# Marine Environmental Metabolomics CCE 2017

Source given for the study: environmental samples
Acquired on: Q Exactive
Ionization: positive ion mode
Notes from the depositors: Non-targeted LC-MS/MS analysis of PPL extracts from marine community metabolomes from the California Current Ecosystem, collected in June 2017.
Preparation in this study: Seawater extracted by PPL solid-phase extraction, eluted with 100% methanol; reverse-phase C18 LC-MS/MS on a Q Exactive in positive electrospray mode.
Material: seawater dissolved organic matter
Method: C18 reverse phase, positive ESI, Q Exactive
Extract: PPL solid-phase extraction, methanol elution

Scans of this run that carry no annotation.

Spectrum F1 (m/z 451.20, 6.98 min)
mass/charge, Height
451.200, 100
433.185, 42
355.153, 27
81.070, 24
313.143, 24
299.128, 23
225.128, 23
173.096, 23
133.101, 22
447.347, 22

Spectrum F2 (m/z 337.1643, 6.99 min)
mass/charge, Height
337.164, 100
273.149, 66
319.154, 66
231.138, 53
291.159, 47
259.133, 44
301.143, 41
171.117, 39
213.128, 35
217.123, 35

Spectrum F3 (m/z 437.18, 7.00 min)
mass/charge, Height
437.182, 100
419.163, 20
267.138, 17
299.127, 13
313.143, 13
285.148, 12
373.164, 12
239.106, 12
161.096, 12
281.117, 12

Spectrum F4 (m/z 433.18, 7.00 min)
mass/charge, Height
415.170, 100
401.158, 81
387.180, 64
309.148, 62
397.202, 57
119.086, 56
157.101, 54
369.170, 53
267.138, 52
109.065, 52

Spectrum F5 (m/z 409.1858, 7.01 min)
mass/charge, Height
409.188, 100
331.155, 65
345.171, 60
271.133, 56
285.149, 54
391.176, 54
313.143, 48
317.139, 45
157.101, 44
303.159, 41

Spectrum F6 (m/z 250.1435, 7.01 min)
mass/charge, Height
250.144, 100
190.123, 34
97.065, 15
162.091, 8
134.096, 6
162.128, 6
191.131, 6
172.112, 4
232.133, 2
176.106, 2

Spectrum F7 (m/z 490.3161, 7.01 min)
mass/charge, Height
490.317, 100
110.096, 87
472.306, 39
416.316, 10
93.070, 4
454.295, 3
81.070, 3
150.128, 3
462.322, 2
444.311, 2

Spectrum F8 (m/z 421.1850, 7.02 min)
mass/charge, Height
421.185, 100
403.174, 22
389.162, 18
297.148, 16
357.167, 16
325.143, 15
343.155, 14
385.164, 14
143.086, 13
339.160, 13

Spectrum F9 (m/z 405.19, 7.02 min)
mass/charge, Height
405.191, 100
387.179, 28
341.175, 24
369.171, 21
157.101, 19
359.185, 19
327.159, 18
119.086, 17
323.164, 16
281.154, 16

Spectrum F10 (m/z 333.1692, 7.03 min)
mass/charge, Height
333.169, 100
287.164, 44
315.159, 40
269.154, 33
173.132, 31
243.174, 29
185.132, 27
171.117, 24
297.148, 19
227.144, 17

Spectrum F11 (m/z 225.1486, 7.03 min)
mass/charge, Height
109.101, 100
225.149, 31
149.096, 27
147.117, 20
207.138, 19
189.127, 16
121.101, 16
165.128, 12
107.086, 12
95.086, 9

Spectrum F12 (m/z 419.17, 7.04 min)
mass/charge, Height
419.166, 100
401.150, 11
401.202, 10
355.192, 9
355.158, 9
383.183, 7
387.141, 7
267.136, 7
119.085, 7
95.049, 6

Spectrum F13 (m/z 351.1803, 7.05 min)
mass/charge, Height
351.181, 100
333.170, 97
101.060, 77
287.164, 70
315.158, 69
305.174, 55
245.154, 49
273.147, 48
165.091, 43
291.123, 42

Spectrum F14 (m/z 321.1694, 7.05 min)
mass/charge, Height
321.169, 100
303.159, 62
275.164, 46
257.153, 42
243.138, 33
285.148, 30
261.148, 29
173.096, 26
201.091, 25
215.143, 25

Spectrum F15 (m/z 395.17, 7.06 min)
mass/charge, Height
395.170, 100
212.201, 63
317.138, 34
377.159, 33
229.122, 33
215.107, 32
299.127, 31
331.153, 29
257.117, 27
271.133, 27

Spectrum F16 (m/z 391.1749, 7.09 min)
mass/charge, Height
149.023, 100
391.174, 65
345.170, 16
373.163, 16
327.159, 14
313.144, 12
267.138, 11
285.149, 10
167.034, 9
373.208, 9

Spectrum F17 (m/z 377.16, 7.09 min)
mass/charge, Height
377.158, 100
359.188, 18
359.148, 16
341.175, 14
313.180, 14
331.189, 13
271.133, 13
313.143, 12
229.123, 12
299.130, 11

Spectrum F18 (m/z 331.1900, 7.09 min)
mass/charge, Height
331.190, 100
313.180, 53
231.138, 48
285.185, 45
229.122, 35
313.143, 34
213.128, 31
285.148, 28
203.106, 27
183.117, 25

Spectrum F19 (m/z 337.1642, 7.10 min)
mass/charge, Height
235.133, 100
337.163, 40
151.075, 37
97.028, 30
273.149, 29
319.155, 28
231.138, 22
189.127, 22
217.122, 21
291.159, 20

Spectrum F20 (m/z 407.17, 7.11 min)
mass/charge, Height
407.169, 100
389.203, 17
375.142, 17
371.185, 14
283.133, 13
329.138, 13
389.151, 12
343.188, 11
343.155, 11
157.101, 11

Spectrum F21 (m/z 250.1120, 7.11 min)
mass/charge, Height
182.050, 100
250.112, 63
194.050, 14
134.046, 4
232.098, 3
232.140, 3
165.023, 3
195.105, 2
190.123, 2
218.119, 2

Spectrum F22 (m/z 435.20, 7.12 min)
mass/charge, Height
161.129, 100
417.194, 66
357.170, 52
121.101, 52
399.180, 48
109.065, 45
107.086, 45
311.163, 43
119.086, 41
135.081, 40

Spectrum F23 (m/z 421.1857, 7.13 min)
mass/charge, Height
421.185, 100
403.173, 26
357.170, 21
283.133, 19
343.154, 18
107.086, 17
119.086, 16
315.159, 15
199.112, 15
375.181, 15

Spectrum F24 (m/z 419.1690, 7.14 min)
mass/charge, Height
419.168, 100
401.202, 14
401.158, 10
355.191, 9
383.184, 8
295.169, 8
387.143, 8
267.138, 7
123.081, 7
135.081, 7

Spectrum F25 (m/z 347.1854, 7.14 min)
mass/charge, Height
347.185, 100
329.175, 53
283.169, 40
301.179, 35
311.163, 25
329.138, 25
157.101, 25
301.113, 21
241.159, 20
199.112, 20

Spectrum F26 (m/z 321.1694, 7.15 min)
mass/charge, Height
321.169, 100
303.159, 63
257.154, 39
275.164, 38
243.138, 32
145.101, 30
261.148, 28
285.148, 27
159.117, 23
119.085, 23

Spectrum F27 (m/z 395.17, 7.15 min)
mass/charge, Height
395.169, 100
257.117, 31
243.139, 29
377.157, 29
317.139, 28
229.123, 27
171.117, 27
299.128, 27
271.133, 25
173.096, 25

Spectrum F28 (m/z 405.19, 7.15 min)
mass/charge, Height
405.191, 100
387.182, 34
341.175, 27
369.169, 23
327.159, 22
359.187, 21
119.086, 19
281.154, 18
239.107, 17
133.101, 16

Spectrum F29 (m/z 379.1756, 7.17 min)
mass/charge, Height
379.175, 100
361.165, 43
301.143, 35
315.159, 34
333.168, 30
283.133, 28
255.138, 28
319.155, 26
287.164, 24
199.111, 21

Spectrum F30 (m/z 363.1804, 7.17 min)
mass/charge, Height
363.181, 100
345.170, 61
299.164, 45
317.175, 35
303.159, 29
257.154, 28
285.148, 28
327.159, 28
271.170, 24
281.153, 24

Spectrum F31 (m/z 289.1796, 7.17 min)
mass/charge, Height
289.180, 100
231.138, 82
271.169, 44
213.128, 25
229.157, 23
187.112, 19
189.127, 18
205.122, 15
185.133, 14
219.138, 14

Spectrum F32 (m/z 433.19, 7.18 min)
mass/charge, Height
433.190, 100
415.166, 13
114.091, 12
119.086, 11
415.213, 10
145.134, 10
133.101, 9
107.086, 9
369.207, 9
309.147, 9

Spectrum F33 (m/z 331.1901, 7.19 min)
mass/charge, Height
331.190, 100
313.179, 17
234.162, 8
285.185, 7
159.117, 7
313.112, 7
275.128, 7
257.116, 7
285.148, 6
149.096, 6

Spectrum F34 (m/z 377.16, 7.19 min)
mass/charge, Height
377.159, 100
359.187, 21
313.180, 19
359.149, 18
313.144, 14
271.134, 13
331.154, 13
285.149, 13
341.177, 12
299.128, 11

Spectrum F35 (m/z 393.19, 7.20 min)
mass/charge, Height
393.192, 100
375.181, 72
329.175, 60
315.159, 58
227.108, 48
297.148, 48
331.225, 45
241.123, 43
213.128, 38
119.085, 37

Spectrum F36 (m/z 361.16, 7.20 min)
mass/charge, Height
361.164, 100
315.159, 25
343.155, 24
301.144, 16
297.148, 16
269.154, 14
255.138, 14
283.133, 12
343.192, 11
157.102, 11

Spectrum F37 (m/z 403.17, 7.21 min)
mass/charge, Height
403.174, 100
385.163, 13
343.156, 8
339.197, 8
357.170, 8
119.086, 7
339.159, 7
385.204, 7
109.065, 7
173.096, 6

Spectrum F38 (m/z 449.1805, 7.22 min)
mass/charge, Height
449.178, 100
413.288, 13
431.213, 12
367.191, 10
385.200, 10
145.101, 10
413.193, 10
255.138, 10
109.065, 10
107.085, 9

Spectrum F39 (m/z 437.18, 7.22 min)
mass/charge, Height
437.183, 100
401.197, 14
313.143, 13
405.154, 13
373.203, 12
419.170, 12
299.127, 12
95.086, 11
341.139, 11
109.065, 11

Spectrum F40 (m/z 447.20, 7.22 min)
mass/charge, Height
145.134, 100
114.092, 91
149.096, 89
145.101, 82
383.186, 82
227.107, 81
173.096, 74
157.101, 74
369.170, 71
135.081, 69

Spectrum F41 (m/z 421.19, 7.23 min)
mass/charge, Height
421.186, 100
357.170, 21
343.154, 18
403.168, 18
283.133, 17
403.222, 16
375.182, 15
297.148, 15
301.143, 15
325.144, 15

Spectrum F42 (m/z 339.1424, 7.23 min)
mass/charge, Height
339.143, 100
321.170, 52
275.164, 45
219.101, 35
261.149, 31
173.097, 30
261.113, 29
303.159, 28
201.091, 27
247.096, 27

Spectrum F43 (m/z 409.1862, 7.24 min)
mass/charge, Height
409.189, 100
391.173, 74
331.154, 62
271.133, 52
109.065, 51
373.164, 50
313.143, 48
243.138, 47
299.163, 45
285.148, 45

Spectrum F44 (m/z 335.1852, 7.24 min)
mass/charge, Height
335.184, 100
317.175, 75
317.138, 55
271.169, 54
289.144, 44
299.164, 44
187.112, 41
271.133, 39
257.154, 35
229.123, 35

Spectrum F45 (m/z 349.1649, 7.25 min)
mass/charge, Height
349.164, 100
331.154, 45
303.159, 34
285.149, 31
331.191, 26
229.122, 25
257.154, 23
289.143, 21
313.180, 21
271.133, 20

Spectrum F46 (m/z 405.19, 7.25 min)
mass/charge, Height
405.191, 100
387.181, 31
341.176, 19
359.187, 17
239.107, 15
281.153, 14
133.101, 14
157.101, 14
119.086, 12
313.180, 12

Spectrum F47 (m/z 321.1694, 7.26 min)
mass/charge, Height
321.169, 100
261.148, 70
303.159, 67
257.153, 43
275.164, 42
243.138, 30
215.143, 28
145.102, 26
173.096, 26
285.148, 25

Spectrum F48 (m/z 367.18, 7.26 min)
mass/charge, Height
367.185, 100
331.154, 96
289.144, 94
243.138, 90
349.164, 90
303.159, 88
229.123, 85
321.170, 84
271.133, 83
215.107, 73

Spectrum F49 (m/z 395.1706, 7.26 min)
mass/charge, Height
395.170, 100
257.117, 30
317.138, 27
229.122, 25
363.144, 24
377.158, 23
359.186, 21
215.107, 20
271.135, 19
173.096, 18

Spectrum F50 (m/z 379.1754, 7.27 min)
mass/charge, Height
379.174, 100
315.159, 36
361.165, 34
301.143, 31
273.148, 28
347.150, 28
255.138, 27
319.154, 25
283.133, 24
241.123, 24

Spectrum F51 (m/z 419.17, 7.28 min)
mass/charge, Height
419.166, 100
401.202, 12
355.190, 11
401.150, 10
383.187, 9
373.204, 9
107.086, 9
145.101, 8
387.143, 7
109.064, 7

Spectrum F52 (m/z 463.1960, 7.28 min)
mass/charge, Height
187.112, 100
107.085, 98
109.065, 93
445.182, 92
339.159, 82
417.191, 81
119.086, 81
447.348, 80
93.070, 78
177.091, 74

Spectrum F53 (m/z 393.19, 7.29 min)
mass/charge, Height
393.191, 100
375.180, 64
357.171, 54
269.153, 53
315.158, 53
119.085, 45
329.175, 45
287.164, 44
171.117, 43
343.154, 42

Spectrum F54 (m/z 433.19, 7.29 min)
mass/charge, Height
433.189, 100
415.165, 12
128.107, 10
355.154, 9
309.149, 9
327.160, 9
121.101, 9
355.192, 9
415.216, 9
369.206, 8

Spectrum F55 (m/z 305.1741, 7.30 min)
mass/charge, Height
305.174, 100
287.164, 65
259.170, 36
245.154, 27
227.144, 23
241.159, 21
109.065, 20
245.117, 19
269.153, 19
107.086, 18

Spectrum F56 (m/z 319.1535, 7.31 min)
mass/charge, Height
319.153, 100
301.143, 35
301.179, 30
273.149, 25
273.182, 21
259.133, 21
213.128, 21
171.117, 21
157.101, 20
255.138, 20

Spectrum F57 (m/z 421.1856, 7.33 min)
mass/charge, Height
421.185, 100
403.172, 34
269.154, 20
297.148, 19
283.133, 19
343.154, 18
315.159, 18
239.000, 18
241.123, 18
385.164, 17

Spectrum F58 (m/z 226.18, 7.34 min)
mass/charge, Height
226.180, 100
180.175, 65
163.148, 24
166.123, 24
162.007, 21
81.070, 20
107.086, 19
208.170, 17
83.086, 17
121.101, 16

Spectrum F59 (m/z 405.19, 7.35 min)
mass/charge, Height
405.191, 100
387.181, 29
341.174, 19
157.101, 17
133.101, 16
359.185, 16
313.143, 14
119.086, 14
197.133, 14
369.171, 14

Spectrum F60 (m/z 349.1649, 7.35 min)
mass/charge, Height
349.164, 100
331.153, 37
331.191, 32
303.159, 30
243.138, 28
285.148, 28
257.153, 28
271.133, 25
229.122, 23
313.143, 20

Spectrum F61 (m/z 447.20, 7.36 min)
mass/charge, Height
429.190, 100
123.080, 75
171.117, 74
133.101, 70
107.086, 67
93.070, 66
235.148, 63
109.065, 62
239.143, 58
83.049, 57

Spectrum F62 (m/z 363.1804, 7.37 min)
mass/charge, Height
363.180, 100
345.170, 54
299.164, 47
327.159, 31
317.175, 29
303.159, 28
271.169, 26
257.154, 23
331.155, 23
285.148, 22

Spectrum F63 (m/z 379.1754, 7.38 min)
mass/charge, Height
379.175, 100
301.143, 41
361.164, 40
315.159, 32
241.123, 29
319.154, 28
213.127, 28
255.137, 27
273.148, 27
283.133, 24

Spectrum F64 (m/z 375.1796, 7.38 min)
mass/charge, Height
375.179, 100
357.170, 11
311.164, 8
269.154, 7
329.175, 6
283.169, 6
357.131, 6
357.207, 6
133.101, 5
107.086, 5

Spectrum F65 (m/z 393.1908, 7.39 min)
mass/charge, Height
393.191, 100
375.180, 57
315.159, 41
329.174, 35
347.187, 32
287.164, 30
357.170, 28
269.153, 28
157.101, 26
255.137, 26

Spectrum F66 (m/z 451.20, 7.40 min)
mass/charge, Height
175.145, 100
143.086, 86
173.096, 81
123.081, 77
84.081, 75
119.086, 74
95.086, 74
145.101, 70
171.117, 69
355.155, 69

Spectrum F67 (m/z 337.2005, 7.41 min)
mass/charge, Height
235.133, 100
337.201, 85
151.075, 35
97.028, 31
207.138, 17
189.127, 13
305.174, 11
175.112, 9
217.123, 9
319.153, 8

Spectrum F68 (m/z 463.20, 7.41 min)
mass/charge, Height
463.203, 100
157.101, 16
431.168, 16
447.347, 15
107.086, 15
119.086, 14
133.101, 14
105.070, 12
109.065, 12
209.132, 11

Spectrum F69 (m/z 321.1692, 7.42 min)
mass/charge, Height
321.169, 100
303.159, 46
257.154, 33
275.164, 32
215.143, 26
285.148, 25
243.138, 24
229.159, 23
187.112, 21
145.101, 21

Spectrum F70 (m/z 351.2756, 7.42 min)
mass/charge, Height
351.276, 100
210.160, 33
334.249, 15
150.128, 15
168.139, 12
292.227, 11
291.242, 9
333.169, 8
287.164, 8
315.158, 6

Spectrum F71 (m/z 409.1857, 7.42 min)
mass/charge, Height
409.188, 100
313.144, 47
331.154, 39
285.149, 38
377.161, 38
243.138, 33
373.165, 32
271.133, 32
299.127, 31
317.139, 30

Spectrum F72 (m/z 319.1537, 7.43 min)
mass/charge, Height
319.153, 100
301.179, 40
301.143, 38
273.148, 31
171.117, 30
259.133, 27
213.128, 27
255.138, 25
273.182, 22
199.112, 22

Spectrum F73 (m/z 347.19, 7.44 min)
mass/charge, Height
347.186, 100
329.175, 41
301.180, 32
283.169, 30
311.164, 28
329.138, 24
269.152, 20
171.117, 19
156.102, 19
283.133, 19

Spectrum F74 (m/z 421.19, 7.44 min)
mass/charge, Height
421.184, 100
343.154, 22
403.167, 17
229.121, 14
283.133, 14
389.159, 14
403.213, 13
297.148, 13
135.080, 13
371.150, 13

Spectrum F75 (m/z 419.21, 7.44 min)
mass/charge, Height
419.211, 100
387.139, 44
295.169, 41
267.139, 33
107.086, 32
133.102, 31
341.175, 31
209.133, 30
401.198, 30
401.158, 29

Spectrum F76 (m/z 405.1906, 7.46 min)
mass/charge, Height
405.190, 100
387.181, 25
327.160, 17
299.164, 16
267.137, 14
345.171, 14
373.127, 14
253.122, 14
369.169, 13
133.101, 13

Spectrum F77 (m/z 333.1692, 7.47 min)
mass/charge, Height
333.169, 100
315.159, 52
287.164, 42
269.154, 36
145.101, 24
171.117, 24
213.128, 22
273.149, 21
157.102, 20
241.159, 20

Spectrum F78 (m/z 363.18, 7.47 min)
mass/charge, Height
363.180, 100
345.170, 62
299.164, 44
327.159, 38
271.169, 38
317.175, 36
285.149, 31
303.159, 30
257.153, 29
215.107, 26

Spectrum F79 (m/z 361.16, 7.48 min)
mass/charge, Height
361.163, 100
343.155, 26
315.159, 18
297.148, 16
297.185, 14
269.154, 14
255.138, 14
343.191, 14
283.133, 13
171.118, 11

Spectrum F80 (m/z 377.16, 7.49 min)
mass/charge, Height
377.157, 100
359.186, 23
313.179, 17
341.175, 17
299.164, 16
331.191, 14
271.133, 14
317.139, 13
359.148, 13
171.117, 12

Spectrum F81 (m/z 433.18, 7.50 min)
mass/charge, Height
415.218, 100
355.156, 85
157.102, 84
401.161, 84
397.205, 79
119.086, 75
369.172, 75
309.187, 74
397.298, 73
107.086, 71

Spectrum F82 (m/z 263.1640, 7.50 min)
mass/charge, Height
263.164, 100
147.081, 12
161.096, 10
207.102, 10
203.143, 9
189.091, 8
119.086, 8
133.101, 7
245.154, 7
159.117, 5

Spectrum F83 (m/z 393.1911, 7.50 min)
mass/charge, Height
393.191, 100
375.182, 54
329.174, 37
269.154, 35
315.159, 35
241.124, 30
347.185, 29
343.154, 29
227.108, 28
121.101, 28

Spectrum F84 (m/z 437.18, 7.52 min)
mass/charge, Height
437.183, 100
405.154, 14
121.101, 13
133.101, 13
253.123, 13
211.112, 13
109.065, 11
313.143, 11
419.169, 11
341.176, 11

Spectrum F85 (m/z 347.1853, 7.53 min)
mass/charge, Height
347.185, 100
329.175, 66
301.180, 38
283.169, 35
269.153, 26
311.164, 24
171.117, 21
301.143, 21
241.158, 21
287.164, 20

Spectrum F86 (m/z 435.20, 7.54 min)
mass/charge, Height
417.190, 100
399.272, 67
357.170, 66
171.117, 63
311.164, 60
339.159, 59
95.086, 57
325.143, 55
283.133, 55
417.234, 54

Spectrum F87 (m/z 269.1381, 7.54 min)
mass/charge, Height
177.091, 100
135.081, 80
205.086, 54
159.081, 18
237.112, 16
219.102, 16
131.086, 15
149.096, 14
145.065, 13
163.076, 11

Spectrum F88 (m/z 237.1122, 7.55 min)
mass/charge, Height
177.091, 100
135.081, 74
205.086, 43
149.096, 20
159.081, 19
123.081, 19
131.086, 16
145.065, 16
219.102, 16
177.127, 13

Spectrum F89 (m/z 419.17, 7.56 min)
mass/charge, Height
419.167, 100
401.199, 14
355.191, 12
145.101, 12
143.118, 12
387.141, 11
383.185, 10
313.143, 9
401.157, 9
225.128, 8

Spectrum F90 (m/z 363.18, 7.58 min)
mass/charge, Height
363.180, 100
345.170, 49
285.149, 30
299.164, 30
317.175, 28
327.159, 25
257.154, 24
303.159, 23
271.169, 22
187.112, 21

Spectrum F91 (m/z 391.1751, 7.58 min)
mass/charge, Height
149.024, 100
391.174, 70
373.205, 13
373.163, 12
313.144, 11
285.148, 11
331.154, 10
167.034, 9
345.168, 9
355.154, 9

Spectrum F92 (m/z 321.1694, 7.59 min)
mass/charge, Height
321.169, 100
303.159, 49
275.164, 34
257.153, 34
243.138, 30
173.096, 25
215.144, 24
119.086, 23
285.149, 22
187.112, 22

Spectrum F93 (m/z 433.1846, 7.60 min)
mass/charge, Height
433.191, 100
119.085, 13
415.168, 12
107.086, 10
159.117, 10
401.158, 9
397.200, 9
253.123, 8
415.216, 8
369.208, 8

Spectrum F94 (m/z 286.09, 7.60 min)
mass/charge, Height
250.112, 100
194.050, 56
182.050, 12
254.191, 5
286.091, 4
248.097, 4

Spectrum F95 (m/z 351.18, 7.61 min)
mass/charge, Height
333.170, 100
351.180, 97
315.159, 89
305.174, 70
287.165, 67
273.148, 63
231.138, 50
159.117, 47
319.154, 46
245.117, 44

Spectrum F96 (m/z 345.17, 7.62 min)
mass/charge, Height
345.169, 100
299.164, 29
327.159, 26
281.154, 13
253.159, 11
121.102, 10
211.112, 8
105.070, 8
327.196, 7
285.149, 7

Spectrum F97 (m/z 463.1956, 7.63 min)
mass/charge, Height
119.086, 100
123.081, 94
109.065, 91
127.039, 91
431.170, 84
447.346, 82
159.117, 80
205.123, 72
95.085, 70
149.096, 69

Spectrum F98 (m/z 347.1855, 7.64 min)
mass/charge, Height
347.184, 100
329.175, 54
301.180, 35
283.169, 27
315.120, 23
329.138, 20
269.153, 19
145.102, 18
157.101, 17
287.132, 17

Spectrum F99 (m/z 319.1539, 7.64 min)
mass/charge, Height
319.153, 100
273.149, 22
301.180, 18
301.143, 18
259.133, 17
171.117, 16
255.138, 14
157.101, 12
199.112, 12
273.184, 12

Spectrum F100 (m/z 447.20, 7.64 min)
mass/charge, Height
157.101, 100
429.192, 100
161.096, 91
383.225, 80
133.101, 77
121.101, 76
109.065, 69
209.133, 68
145.101, 68
281.155, 68
